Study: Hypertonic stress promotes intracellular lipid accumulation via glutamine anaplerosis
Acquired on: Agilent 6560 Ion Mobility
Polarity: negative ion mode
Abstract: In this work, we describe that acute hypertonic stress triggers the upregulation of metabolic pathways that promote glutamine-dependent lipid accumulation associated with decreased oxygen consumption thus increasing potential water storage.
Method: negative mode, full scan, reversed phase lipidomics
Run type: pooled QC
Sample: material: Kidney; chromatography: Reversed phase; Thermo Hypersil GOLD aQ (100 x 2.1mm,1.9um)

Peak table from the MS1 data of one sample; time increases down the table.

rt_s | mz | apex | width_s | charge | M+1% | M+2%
582 | 263.0040 | 9.8e3 | 43 | - | - | -
582 | 294.9963 | 9.5e3 | 8 | - | - | -
583 | 298.9947 | 9.9e3 | 13 | - | - | -
583 | 311.0050 | 8.8e3 | 51 | - | - | -
584 | 347.0080 | 9.6e3 | 90 | - | - | -
585 | 165.0406 | 2.5e4 | 9 | - | - | -
585 | 297.0010 | 1.1e4 | 16 | - | - | -
585 | 419.0157 | 1.0e4 | 14 | - | - | -
585 | 274.9943 | 9.7e3 | 8 | - | - | -
585 | 313.0786 | 8.8e3 | 11 | - | - | -
587 | 791.4866 | 2.5e4 | 18 | 1 | 54 | 24
588 | 515.0210 | 1.3e4 | 283 | - | - | -
588 | 299.0021 | 1.1e4 | 5 | - | - | -
588 | 385.0152 | 9.5e3 | 11 | - | - | -
588 | 808.5353 | 8.7e3 | 18 | - | - | -
589 | 219.0040 | 8.9e3 | 28 | - | - | -
589 | 244.9848 | 8.8e3 | 9 | - | - | -
591 | 754.5025 | 1.3e4 | 8 | 1 | 48 | -
591 | 369.0031 | 1.2e4 | 20 | - | - | -
591 | 283.0041 | 1.1e4 | 26 | - | - | -
592 | 317.0028 | 1.0e4 | 12 | - | - | -
592 | 738.5079 | 9.5e3 | 7 | - | - | -
592 | 375.0035 | 9.3e3 | 9 | - | - | -
593 | 369.0339 | 9.0e3 | 15 | - | - | -
593 | 327.0056 | 8.9e3 | 26 | - | - | -
593 | 235.0005 | 7.9e3 | 72 | - | - | -
594 | 266.9878 | 9.2e3 | 23 | - | - | -
595 | 305.0066 | 9.7e3 | 15 | - | - | -
599 | 821.5731 | 8.7e3 | 16 | - | - | -
600 | 176.9981 | 1.2e4 | 111 | - | - | -
602 | 820.5694 | 1.5e4 | 17 | - | - | -
602 | 479.0213 | 1.1e4 | 316 | - | - | -
602 | 337.0086 | 1.0e4 | 11 | - | - | -
603 | 818.5526 | 1.1e4 | 16 | 1 | 47 | -
604 | 369.0030 | 1.2e4 | 15 | - | - | -
605 | 481.0181 | 1.1e4 | 331 | - | - | -
605 | 847.5887 | 8.4e3 | 20 | - | - | -
606 | 717.5141 | 1.5e4 | 7 | 1 | 40 | -
606 | 335.0059 | 1.0e4 | 127 | - | - | -
607 | 365.0131 | 1.1e4 | 136 | - | - | -
